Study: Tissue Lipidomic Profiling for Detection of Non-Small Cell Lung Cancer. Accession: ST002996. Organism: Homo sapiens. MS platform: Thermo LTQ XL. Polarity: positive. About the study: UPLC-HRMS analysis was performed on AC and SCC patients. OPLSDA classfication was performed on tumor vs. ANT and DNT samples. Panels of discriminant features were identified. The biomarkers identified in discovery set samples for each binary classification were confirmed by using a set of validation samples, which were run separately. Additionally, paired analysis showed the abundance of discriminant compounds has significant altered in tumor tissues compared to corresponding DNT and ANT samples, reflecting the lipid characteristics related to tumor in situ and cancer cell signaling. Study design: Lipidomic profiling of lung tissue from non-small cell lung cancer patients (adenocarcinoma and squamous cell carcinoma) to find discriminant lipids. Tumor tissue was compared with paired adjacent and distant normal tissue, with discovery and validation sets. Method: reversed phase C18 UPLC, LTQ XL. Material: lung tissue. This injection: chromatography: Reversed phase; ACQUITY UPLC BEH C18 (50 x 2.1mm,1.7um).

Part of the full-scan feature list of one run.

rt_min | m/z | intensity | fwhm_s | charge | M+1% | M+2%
10.65 | 812.5334 | 4.6e4 | 12 | 1 | 80 | -
10.65 | 812.4983 | 4.1e4 | 17 | - | - | -
10.65 | 748.5281 | 3.9e4 | 15 | - | - | -
10.65 | 748.6369 | 3.5e4 | 13 | - | - | -
10.65 | 813.7273 | 3.3e4 | 5 | - | - | -
10.65 | 604.5075 | 2.7e4 | 9 | - | - | -
10.67 | 771.5737 | 1.4e5 | 13 | 1 | 22 | -
10.67 | 812.6723 | 1.1e5 | 20 | 1 | 44 | -
10.67 | 812.5577 | 8.3e4 | 12 | 1 | 68 | 20
10.67 | 744.5199 | 6.1e4 | 6 | - | - | -
10.67 | 199.0840 | 5.2e4 | 10 | - | - | -
10.67 | 812.7789 | 3.6e4 | 8 | - | - | -
10.67 | 754.5833 | 3.1e4 | 11 | - | - | -
10.67 | 812.4597 | 3.1e4 | 10 | 3 | 105 | -
10.67 | 812.3879 | 2.2e4 | 11 | 3 | 230 | -
10.67 | 966.6435 | 2.1e4 | 6 | - | - | -
10.67 | 831.6837 | 2.0e4 | 10 | - | - | -
10.67 | 627.5124 | 1.9e4 | 17 | - | - | -
10.67 | 605.4900 | 1.9e4 | 6 | - | - | -
10.68 | 812.5759 | 1.5e5 | 18 | 1 | 53 | -
10.68 | 748.5493 | 5.5e4 | 17 | - | - | -
10.68 | 785.6522 | 4.0e4 | 15 | - | - | -
10.68 | 796.3365 | 3.6e4 | 21 | - | - | -
10.68 | 812.7460 | 3.2e4 | 6 | - | - | -
10.68 | 812.4646 | 3.0e4 | 7 | 3 | 109 | -
10.68 | 744.4946 | 2.9e4 | 12 | - | - | -
10.68 | 618.6521 | 2.6e4 | 8 | - | - | -
10.68 | 813.7100 | 2.6e4 | 15 | - | - | -
10.68 | 756.5711 | 2.5e4 | 10 | - | - | -
10.68 | 813.5125 | 2.4e4 | 10 | - | - | -
10.68 | 1467.1727 | 1.9e4 | 5 | - | - | -
10.70 | 744.6225 | 6.5e4 | 7 | - | - | -
10.70 | 744.6163 | 6.5e4 | 18 | - | - | -
10.70 | 605.5229 | 5.2e4 | 9 | 1 | 62 | -
10.70 | 812.8367 | 2.1e4 | 10 | - | - | -
10.70 | 186.1413 | 1.9e4 | 13 | - | - | -
10.70 | 752.5105 | 1.8e4 | 9 | - | - | -
10.71 | 745.6196 | 1.7e5 | 12 | - | - | -
10.71 | 1492.1300 | 1.1e5 | 10 | 1 | 87 | 57
10.71 | 813.6663 | 8.5e4 | 9 | - | - | -
10.71 | 752.6025 | 4.5e4 | 12 | - | - | -
10.71 | 604.5010 | 3.0e4 | 8 | - | - | -
10.71 | 522.5955 | 2.7e4 | 8 | - | - | -
10.71 | 718.6110 | 1.9e4 | 5 | - | - | -
10.73 | 686.5713 | 9.7e4 | 14 | 1 | 35 | -
10.73 | 774.5765 | 7.9e4 | 10 | 1 | 50 | -
10.73 | 752.5882 | 7.0e4 | 16 | - | - | -
10.73 | 289.2275 | 3.8e4 | 14 | - | - | -
10.73 | 429.6217 | 3.5e4 | 6 | - | - | -
10.73 | 812.7674 | 3.3e4 | 11 | - | - | -
10.73 | 796.3292 | 3.2e4 | 13 | - | - | -
10.73 | 749.5641 | 3.2e4 | 12 | - | - | -
10.73 | 850.6293 | 2.5e4 | 14 | - | - | -
10.73 | 786.5601 | 2.5e4 | 3 | - | - | -
10.73 | 605.5505 | 2.3e4 | 10 | - | - | -
10.74 | 829.6766 | 1.4e5 | 16 | - | - | -
10.74 | 774.6312 | 7.6e4 | 11 | 1 | 51 | -
10.74 | 752.5376 | 4.4e4 | 7 | - | - | -
10.74 | 752.6061 | 1.9e4 | 6 | - | - | -
10.75 | 782.5680 | 1.2e5 | 20 | 1 | 59 | -
10.75 | 818.5790 | 4.1e4 | 18 | - | - | -
10.75 | 749.6230 | 3.9e4 | 17 | - | - | -
10.75 | 772.6093 | 3.1e4 | 14 | - | - | -
10.75 | 766.5345 | 2.8e4 | 16 | 1 | 44 | -
10.75 | 604.5168 | 2.7e4 | 10 | - | - | -
10.75 | 825.6351 | 2.5e4 | 7 | - | - | -
10.75 | 727.5470 | 1.9e4 | 10 | - | - | -
10.77 | 752.5907 | 3.5e4 | 8 | - | - | -
10.77 | 605.5333 | 3.5e4 | 13 | - | - | -
10.78 | 603.4940 | 2.9e4 | 18 | - | - | -
10.78 | 429.6132 | 2.6e4 | 11 | - | - | -
10.78 | 642.5805 | 2.4e4 | 11 | - | - | -
10.78 | 966.6243 | 2.1e4 | 11 | - | - | -
10.78 | 764.5429 | 2.0e4 | 17 | - | - | -
10.80 | 846.6347 | 2.1e5 | 11 | 1 | 50 | -
10.80 | 1498.1547 | 1.1e5 | 14 | - | - | -
10.80 | 1465.1372 | 9.5e4 | 11 | - | - | -
10.80 | 1494.1750 | 9.1e4 | 11 | - | - | -
10.80 | 804.5733 | 9.1e4 | 10 | 1 | 52 | -
10.80 | 1472.1391 | 7.4e4 | 14 | 1 | 86 | -
10.80 | 603.5026 | 4.6e4 | 9 | 1 | 44 | -
10.80 | 662.5722 | 3.8e4 | 4 | 1 | 39 | -
10.80 | 774.6518 | 3.4e4 | 10 | 1 | 69 | -
10.80 | 199.0813 | 3.3e4 | 4 | - | - | -
10.80 | 774.5501 | 3.0e4 | 12 | - | - | -
10.80 | 1468.1624 | 3.0e4 | 10 | 1 | 107 | -
10.80 | 1439.1640 | 2.5e4 | 9 | - | - | -
10.80 | 706.5390 | 2.5e4 | 24 | - | - | -
10.80 | 199.0783 | 2.1e4 | 12 | - | - | -
10.81 | 797.6504 | 2.2e5 | 12 | 1 | 38 | 10
10.81 | 1490.1485 | 1.2e5 | 14 | - | - | -
10.81 | 1496.1819 | 5.2e4 | 10 | - | - | -
10.81 | 1488.1515 | 2.8e4 | 6 | - | - | -
10.81 | 778.6084 | 2.4e4 | 9 | - | - | -
10.81 | 781.5828 | 2.1e4 | 13 | - | - | -
10.83 | 720.5242 | 3.6e4 | 6 | - | - | -
10.83 | 720.4779 | 2.1e4 | 14 | - | - | -
10.84 | 763.6028 | 1.1e5 | 15 | - | - | -
10.84 | 1464.1335 | 1.1e5 | 14 | - | - | -
10.84 | 603.5134 | 4.2e4 | 16 | - | - | -
10.84 | 748.6403 | 3.5e4 | 14 | - | - | -
10.84 | 1474.1467 | 3.4e4 | 18 | - | - | -
10.84 | 1480.1661 | 2.7e4 | 11 | 1 | 75 | -
10.84 | 746.4518 | 2.4e4 | 17 | - | - | -
10.84 | 1438.1553 | 2.3e4 | 11 | - | - | -
10.84 | 803.6619 | 2.3e4 | 16 | - | - | -
10.86 | 1491.1518 | 1.0e5 | 13 | - | - | -
10.86 | 1495.1817 | 8.8e4 | 10 | - | - | -
10.86 | 720.6469 | 8.5e4 | 10 | 1 | 49 | -
10.86 | 720.5416 | 8.0e4 | 11 | 1 | 46 | -
10.86 | 746.5142 | 4.3e4 | 14 | - | - | -
10.86 | 678.5465 | 2.4e4 | 15 | - | - | -
10.86 | 1497.1556 | 2.1e4 | 9 | - | - | -
10.86 | 785.6243 | 2.1e4 | 15 | - | - | -
10.86 | 813.5787 | 1.9e4 | 11 | - | - | -
10.87 | 746.4955 | 3.5e4 | 13 | - | - | -
10.89 | 746.6367 | 1.7e5 | 20 | - | - | -
10.89 | 1440.1697 | 1.2e5 | 10 | 1 | 85 | 40
10.89 | 746.6503 | 9.3e4 | 19 | 1 | 45 | 17
10.89 | 746.6862 | 5.9e4 | 14 | 1 | 25 | -
10.89 | 748.6279 | 5.7e4 | 14 | - | - | -
10.89 | 742.5725 | 5.5e4 | 16 | 1 | 60 | -
10.89 | 746.5236 | 5.1e4 | 12 | 1 | 46 | -
10.89 | 746.6967 | 4.5e4 | 17 | 1 | 33 | -
10.89 | 180.1499 | 3.5e4 | 17 | - | - | -
10.89 | 186.9045 | 2.5e4 | 18 | - | - | -
10.90 | 864.6456 | 2.3e5 | 18 | 1 | 54 | 18
10.90 | 768.5856 | 9.9e4 | 19 | 1 | 52 | -
10.90 | 1499.1570 | 9.6e4 | 16 | - | - | -
10.90 | 753.5785 | 4.0e4 | 11 | - | - | -
10.90 | 721.5329 | 3.2e4 | 9 | - | - | -
10.90 | 746.3815 | 2.0e4 | 11 | 3 | 166 | -
10.92 | 1492.2019 | 1.9e5 | 11 | 1 | 100 | 40
10.92 | 720.5559 | 1.1e5 | 15 | 1 | 56 | -
10.92 | 186.6538 | 4.4e4 | 19 | - | - | -
10.92 | 831.6842 | 1.9e4 | 11 | - | - | -
10.93 | 721.6277 | 5.1e4 | 13 | - | - | -
10.93 | 825.6416 | 5.1e4 | 19 | - | - | -
10.93 | 199.0893 | 4.6e4 | 7 | - | - | -
10.93 | 784.6198 | 2.7e4 | 15 | - | - | -
10.93 | 796.3475 | 2.7e4 | 9 | - | - | -
10.94 | 842.5882 | 1.4e5 | 18 | 1 | 55 | 18
10.94 | 750.6137 | 4.6e4 | 19 | - | - | -
10.94 | 746.5309 | 4.2e4 | 18 | - | - | -
10.94 | 771.6346 | 4.1e4 | 18 | - | - | -
10.94 | 746.7206 | 3.1e4 | 10 | - | - | -
10.94 | 746.4852 | 2.6e4 | 17 | 1 | 74 | -
10.94 | 746.7618 | 2.2e4 | 21 | - | - | -
10.94 | 746.4602 | 2.1e4 | 13 | 3 | 79 | -
10.96 | 746.6444 | 1.4e5 | 13 | 1 | 62 | -
10.96 | 830.6798 | 6.8e4 | 18 | - | - | -
10.96 | 747.6652 | 4.5e4 | 11 | - | - | -
10.97 | 747.5799 | 1.0e5 | 13 | - | - | -
10.97 | 747.6384 | 8.9e4 | 15 | - | - | -
10.97 | 746.7009 | 4.9e4 | 8 | 1 | 48 | -
10.97 | 748.5684 | 2.5e4 | 7 | - | - | -
10.97 | 747.5052 | 2.0e4 | 11 | - | - | -
10.97 | 605.5307 | 1.8e4 | 25 | - | - | -
10.99 | 746.7321 | 2.9e4 | 16 | - | - | -
10.99 | 720.6744 | 1.9e4 | 6 | - | - | -
10.99 | 746.7861 | 1.8e4 | 4 | - | - | -
11.00 | 821.6057 | 2.8e4 | 10 | - | - | -
11.00 | 525.5420 | 2.0e4 | 19 | - | - | -
11.02 | 804.5876 | 8.3e4 | 10 | 1 | 43 | 14
11.02 | 746.4760 | 2.2e4 | 15 | - | - | -
11.05 | 796.6755 | 5.8e4 | 13 | 1 | 52 | 21
11.05 | 820.6037 | 5.6e4 | 11 | - | - | -
11.05 | 796.5657 | 4.7e4 | 11 | 1 | 55 | -
11.05 | 797.5640 | 2.7e4 | 11 | - | - | -
11.05 | 796.5300 | 2.5e4 | 16 | 1 | 48 | -
11.05 | 606.5182 | 2.1e4 | 10 | - | - | -
11.06 | 524.5387 | 5.7e4 | 18 | - | - | -
11.06 | 688.5865 | 2.8e4 | 12 | 1 | 48 | -
11.08 | 746.5643 | 1.0e5 | 7 | - | - | -
11.08 | 199.1578 | 3.1e4 | 15 | - | - | -
11.08 | 762.5831 | 2.2e4 | 20 | - | - | -
11.08 | 811.6370 | 1.8e4 | 5 | - | - | -
11.11 | 818.6002 | 7.1e4 | 15 | 1 | 64 | -
11.11 | 796.5563 | 3.7e4 | 16 | - | - | -
11.12 | 780.5906 | 9.2e4 | 11 | 1 | 49 | 15
11.12 | 796.7001 | 3.8e4 | 14 | 1 | 49 | -
11.14 | 796.6601 | 1.1e5 | 10 | 1 | 50 | 19
11.14 | 796.5816 | 9.2e4 | 13 | 1 | 51 | 15
11.17 | 774.6251 | 2.2e5 | 20 | - | - | -
11.17 | 199.0829 | 2.7e4 | 20 | - | - | -
11.17 | 772.5897 | 2.0e4 | 13 | - | - | -
11.18 | 808.6188 | 6.1e4 | 18 | - | - | -
11.18 | 746.6462 | 5.3e4 | 17 | 1 | 37 | -
11.18 | 1352.8754 | 3.0e4 | 10 | 1 | 80 | -
11.18 | 746.5473 | 2.8e4 | 6 | - | - | -
11.18 | 810.6350 | 2.2e4 | 26 | - | - | -
11.18 | 373.3419 | 2.0e4 | 13 | - | - | -
11.18 | 812.6584 | 1.8e4 | 12 | - | - | -
11.19 | 596.5968 | 1.3e5 | 10 | 1 | 32 | 9
11.19 | 811.6660 | 2.1e4 | 19 | - | - | -
11.21 | 890.6608 | 3.7e4 | 21 | 1 | 58 | 20
11.21 | 812.5361 | 2.6e4 | 27 | 1 | 48 | -
11.21 | 116.1428 | 2.0e4 | 11 | - | - | -
11.22 | 196.1542 | 5.8e4 | 21 | - | - | -
11.22 | 1335.8480 | 2.3e4 | 16 | - | - | -
11.24 | 429.4046 | 2.3e5 | 13 | 1 | 15 | -
11.24 | 746.5671 | 5.7e4 | 11 | - | - | -
11.24 | 774.6423 | 2.0e4 | 5 | - | - | -
11.24 | 820.5832 | 1.8e4 | 20 | - | - | -
11.25 | 550.5550 | 1.6e5 | 11 | 1 | 30 | 7
11.25 | 796.6616 | 4.3e4 | 10 | - | - | -
11.25 | 809.6224 | 2.5e4 | 23 | - | - | -
11.25 | 740.5587 | 2.5e4 | 13 | - | - | -
11.25 | 720.6251 | 2.2e4 | 11 | - | - | -
11.27 | 605.5198 | 2.7e4 | 7 | - | - | -
11.30 | 584.5238 | 4.3e4 | 14 | 1 | 47 | -
11.31 | 676.5273 | 1.3e5 | 12 | - | - | -
11.31 | 686.5712 | 8.9e4 | 16 | - | - | -
11.31 | 848.6294 | 2.5e4 | 6 | - | - | -
11.31 | 872.6502 | 1.8e4 | 23 | - | - | -
11.33 | 797.6477 | 2.5e4 | 9 | - | - | -
11.34 | 732.5909 | 1.7e5 | 15 | 1 | 38 | 11
11.34 | 851.6594 | 4.0e4 | 12 | - | - | -
11.34 | 828.6657 | 2.2e4 | 9 | - | - | -
11.36 | 865.6487 | 1.8e5 | 16 | - | - | -
11.36 | 712.5874 | 5.5e4 | 14 | 1 | 59 | -
11.37 | 1472.1430 | 4.7e4 | 19 | - | - | -
11.37 | 1487.1205 | 2.1e4 | 19 | 1 | 64 | -
11.39 | 752.5880 | 1.8e5 | 4 | - | - | -
11.39 | 752.5270 | 1.6e5 | 15 | - | - | -
11.39 | 753.5420 | 8.7e4 | 19 | - | - | -
11.39 | 839.6708 | 6.4e4 | 17 | - | - | -
11.39 | 826.6304 | 3.9e4 | 36 | - | - | -
11.39 | 838.5317 | 2.5e4 | 14 | - | - | -
11.39 | 754.5913 | 2.3e4 | 9 | - | - | -
11.39 | 838.7681 | 1.9e4 | 13 | - | - | -
11.40 | 838.5980 | 1.1e5 | 13 | - | - | -
11.40 | 774.5393 | 8.8e4 | 33 | - | - | -
11.40 | 839.6797 | 4.4e4 | 4 | - | - | -
11.40 | 677.5303 | 4.0e4 | 16 | - | - | -
11.40 | 752.4234 | 2.4e4 | 21 | - | - | -
11.40 | 734.5511 | 2.1e4 | 8 | - | - | -
11.42 | 1498.1556 | 1.3e5 | 16 | 1 | 89 | -
11.42 | 752.5000 | 5.4e4 | 8 | - | - | -
11.42 | 842.6414 | 4.8e4 | 12 | - | - | -
11.42 | 1473.1469 | 4.7e4 | 13 | 1 | 58 | -
11.42 | 1472.1034 | 4.7e4 | 11 | 1 | 99 | -
11.42 | 866.6515 | 3.9e4 | 19 | 1 | 27 | -
11.42 | 199.0867 | 3.6e4 | 23 | - | - | -
11.42 | 827.6614 | 3.4e4 | 27 | - | - | -
11.42 | 863.6328 | 2.8e4 | 15 | - | - | -
11.42 | 801.6402 | 2.6e4 | 13 | - | - | -
11.42 | 838.7293 | 2.1e4 | 16 | - | - | -
11.43 | 752.6141 | 7.3e4 | 14 | 1 | 43 | -
11.43 | 197.1505 | 5.7e4 | 14 | - | - | -
11.43 | 752.6580 | 3.4e4 | 15 | 1 | 39 | -
11.43 | 1496.1025 | 3.0e4 | 19 | 1 | 127 | -
11.43 | 752.6764 | 2.9e4 | 16 | - | - | -
11.43 | 752.4076 | 2.5e4 | 8 | - | - | -
11.43 | 752.4494 | 2.4e4 | 19 | - | - | -
11.43 | 752.4310 | 2.4e4 | 10 | 1 | 67 | -
11.43 | 167.3487 | 1.9e4 | 10 | - | - | -
11.45 | 753.5244 | 7.2e4 | 14 | - | - | -
11.45 | 209.6607 | 3.1e4 | 17 | - | - | -
11.45 | 796.3409 | 2.7e4 | 13 | - | - | -
11.45 | 753.4581 | 2.3e4 | 14 | - | - | -
11.46 | 167.1266 | 1.2e5 | 9 | - | - | -
11.46 | 167.2380 | 1.1e5 | 6 | - | - | -
11.46 | 862.6301 | 4.5e4 | 14 | - | - | -
11.46 | 860.6108 | 4.4e4 | 19 | 1 | 57 | -
11.46 | 705.5520 | 4.2e4 | 12 | - | - | -
11.46 | 188.1422 | 4.2e4 | 17 | - | - | -
11.46 | 781.5809 | 4.0e4 | 11 | - | - | -
11.46 | 734.5472 | 3.8e4 | 19 | - | - | -
11.46 | 753.6094 | 3.7e4 | 12 | - | - | -
11.46 | 752.3585 | 1.8e4 | 11 | 3 | 120 | -
11.48 | 273.4869 | 3.6e4 | 11 | - | - | -
11.48 | 629.5218 | 3.4e4 | 9 | - | - | -
11.48 | 838.5472 | 3.1e4 | 13 | 1 | 59 | -
11.48 | 199.0887 | 3.0e4 | 14 | - | - | -
11.48 | 838.5204 | 2.6e4 | 11 | - | - | -
11.48 | 702.5232 | 2.5e4 | 7 | 1 | 58 | -
11.48 | 630.5214 | 2.3e4 | 10 | - | - | -
11.48 | 839.7078 | 2.3e4 | 15 | - | - | -
11.48 | 838.7855 | 1.9e4 | 8 | - | - | -
11.48 | 188.3928 | 1.9e4 | 18 | - | - | -
11.49 | 799.6396 | 2.0e5 | 17 | - | - | -
11.49 | 752.5911 | 1.8e5 | 14 | 1 | 50 | 10
11.49 | 752.6292 | 7.2e4 | 13 | 1 | 32 | -
11.49 | 839.6080 | 6.4e4 | 15 | - | - | -
11.49 | 839.5966 | 5.1e4 | 15 | - | - | -
11.49 | 838.7093 | 4.6e4 | 8 | 1 | 51 | -
11.49 | 775.5422 | 4.3e4 | 25 | 1 | 32 | -
11.49 | 838.5583 | 3.9e4 | 14 | 1 | 54 | -
11.49 | 753.4870 | 2.6e4 | 13 | - | - | -
11.51 | 752.6054 | 7.3e4 | 8 | - | - | -
11.51 | 752.5002 | 6.6e4 | 11 | 1 | 38 | -
11.51 | 1404.0760 | 3.1e4 | 10 | 1 | 88 | -
11.51 | 838.5096 | 1.9e4 | 6 | - | - | -
11.52 | 753.5312 | 7.9e4 | 15 | 1 | 30 | -
11.52 | 1345.0642 | 3.5e4 | 13 | 1 | 63 | 38
11.52 | 758.6026 | 2.9e4 | 18 | - | - | -
11.52 | 778.6000 | 2.3e4 | 12 | - | - | -
11.52 | 735.5464 | 2.0e4 | 12 | - | - | -
11.53 | 800.6374 | 4.6e4 | 21 | - | - | -
11.53 | 1482.1149 | 4.3e4 | 14 | 1 | 35 | 74
11.53 | 752.4739 | 3.7e4 | 18 | 1 | 58 | -
11.53 | 616.4975 | 3.2e4 | 12 | - | - | -
11.53 | 838.5625 | 3.0e4 | 4 | 1 | 70 | 46
11.53 | 1208.0004 | 2.7e4 | 9 | 1 | 97 | -
11.53 | 752.6938 | 2.2e4 | 16 | - | - | -
11.53 | 1472.1540 | 1.9e4 | 8 | - | - | -
11.55 | 771.5907 | 2.0e4 | 4 | - | - | -
11.56 | 631.4685 | 4.0e4 | 10 | 1 | 36 | -
11.56 | 724.5263 | 1.9e4 | 24 | - | - | -
11.58 | 1480.1080 | 9.6e4 | 18 | 1 | 95 | -
11.58 | 615.4947 | 7.9e4 | 12 | - | - | -
11.58 | 766.5725 | 7.9e4 | 15 | 1 | 43 | -
11.58 | 710.5723 | 3.3e4 | 12 | - | - | -
11.58 | 703.5701 | 2.8e4 | 21 | - | - | -
11.58 | 1203.0442 | 2.3e4 | 8 | 1 | 70 | 37
11.59 | 654.5462 | 1.2e5 | 12 | 1 | 32 | -
11.59 | 782.5673 | 1.0e5 | 14 | 1 | 49 | -
11.59 | 838.6605 | 6.5e4 | 8 | - | - | -
11.59 | 847.6864 | 5.4e4 | 12 | 1 | 51 | 17
11.59 | 610.5250 | 2.7e4 | 12 | - | - | -
11.59 | 838.5789 | 2.4e4 | 5 | - | - | -
11.59 | 653.5496 | 2.0e4 | 13 | - | - | -
11.59 | 1371.0791 | 1.9e4 | 12 | 1 | 56 | -
11.59 | 1430.0923 | 1.8e4 | 4 | 1 | 61 | -
11.61 | 1486.1183 | 2.3e4 | 6 | - | - | -
11.62 | 638.5718 | 1.1e5 | 13 | 1 | 37 | -
11.62 | 197.1538 | 3.7e4 | 7 | - | - | -
11.62 | 761.6234 | 3.6e4 | 24 | - | - | -
11.62 | 329.2876 | 2.1e4 | 39 | - | - | -
11.62 | 642.5133 | 2.0e4 | 14 | - | - | -
11.65 | 753.5305 | 2.8e4 | 10 | - | - | -
11.68 | 680.5622 | 7.0e4 | 11 | - | - | -
11.68 | 890.6607 | 3.6e4 | 17 | 1 | 58 | 29
11.68 | 875.6687 | 3.3e4 | 18 | 1 | 37 | -
11.68 | 197.1477 | 3.1e4 | 3 | - | - | -
11.70 | 820.6192 | 5.6e4 | 15 | 1 | 50 | -
11.70 | 868.6034 | 4.9e4 | 14 | 1 | 52 | 18
11.70 | 641.5098 | 4.7e4 | 14 | - | - | -
11.70 | 772.6569 | 2.6e4 | 17 | 1 | 48 | 56
11.70 | 822.5982 | 2.4e4 | 13 | 1 | 57 | -
11.71 | 664.5868 | 1.9e5 | 11 | 1 | 33 | 7
11.71 | 228.1958 | 2.3e4 | 21 | - | - | -
11.73 | 121.1218 | 2.1e5 | 109 | - | - | -
11.73 | 811.6380 | 4.2e4 | 20 | 1 | 67 | -
11.73 | 681.5643 | 2.3e4 | 12 | - | - | -
11.73 | 1072.3047 | 2.0e4 | 8 | 1 | 71 | 80
11.74 | 774.5604 | 4.7e4 | 13 | 1 | 52 | -
11.77 | 810.6350 | 9.4e4 | 19 | - | - | -
11.77 | 132.1014 | 4.3e4 | 24 | - | - | -
11.77 | 171.1490 | 4.0e4 | 24 | - | - | -
11.77 | 373.3419 | 3.4e4 | 17 | - | - | -
11.79 | 874.6657 | 6.5e4 | 22 | - | - | -
11.79 | 642.5443 | 4.1e4 | 15 | 1 | 48 | -
11.79 | 186.0435 | 2.3e4 | 36 | - | - | -
11.80 | 704.5589 | 1.5e5 | 15 | - | - | -
11.80 | 760.6196 | 5.4e4 | 27 | - | - | -
11.80 | 338.3413 | 3.4e4 | 28 | 1 | 21 | -
11.80 | 736.6111 | 2.9e4 | 11 | - | - | -
11.80 | 436.3410 | 2.2e4 | 16 | 1 | 28 | -
11.80 | 753.5366 | 2.1e4 | 8 | - | - | -
11.82 | 406.3283 | 3.1e4 | 25 | - | - | -
11.82 | 274.2741 | 2.0e4 | 63 | - | - | -
11.85 | 328.2845 | 1.3e5 | 26 | - | - | -
11.85 | 196.1542 | 9.8e4 | 19 | - | - | -
11.85 | 735.6087 | 9.7e4 | 19 | - | - | -
11.85 | 842.5880 | 5.4e4 | 27 | 1 | 49 | 24
11.85 | 705.5619 | 5.0e4 | 16 | 1 | 25 | -
11.87 | 391.2837 | 1.4e5 | 34 | - | - | -
11.87 | 1279.8229 | 5.1e4 | 14 | 1 | 62 | -
11.87 | 169.1262 | 4.2e4 | 26 | - | - | -
11.87 | 212.1300 | 2.1e4 | 11 | - | - | -
11.93 | 732.5902 | 1.1e5 | 13 | 1 | 51 | -
11.93 | 611.6073 | 2.5e4 | 10 | - | - | -
11.93 | 197.1467 | 2.5e4 | 4 | - | - | -
11.94 | 780.5896 | 1.2e5 | 12 | 1 | 44 | -
11.96 | 785.6274 | 1.8e4 | 16 | - | - | -
11.97 | 662.5709 | 5.3e4 | 14 | - | - | -
11.97 | 116.1429 | 2.2e4 | 10 | - | - | -
12.00 | 804.5723 | 5.2e4 | 14 | 1 | 43 | -
12.00 | 730.5775 | 2.7e4 | 13 | 1 | 64 | -
12.00 | 548.5386 | 2.3e4 | 12 | 1 | 44 | -
12.02 | 762.8135 | 2.2e4 | 14 | 1 | 71 | -
12.02 | 754.5949 | 2.0e4 | 6 | - | - | -
12.03 | 762.4783 | 5.7e4 | 14 | 1 | 51 | -
12.03 | 788.5446 | 4.7e4 | 9 | 1 | 48 | -
12.03 | 762.7283 | 4.2e4 | 18 | - | - | -
12.03 | 1464.1338 | 3.1e4 | 13 | - | - | -
12.03 | 772.6375 | 2.5e4 | 8 | - | - | -
12.03 | 763.5191 | 2.3e4 | 7 | - | - | -
12.03 | 758.6071 | 2.2e4 | 20 | - | - | -
12.03 | 762.3007 | 2.1e4 | 11 | - | - | -
12.03 | 762.8242 | 2.0e4 | 11 | - | - | -
12.05 | 1491.1528 | 1.2e5 | 12 | 1 | 48 | 19
12.05 | 762.4876 | 6.2e4 | 11 | 1 | 47 | -
12.05 | 763.5415 | 4.0e4 | 7 | 1 | 34 | -
12.05 | 762.4316 | 3.2e4 | 5 | 1 | 56 | -
12.05 | 199.0889 | 2.7e4 | 5 | - | - | -
12.05 | 1466.1403 | 2.0e4 | 11 | - | - | -
12.05 | 764.5615 | 1.9e4 | 12 | - | - | -
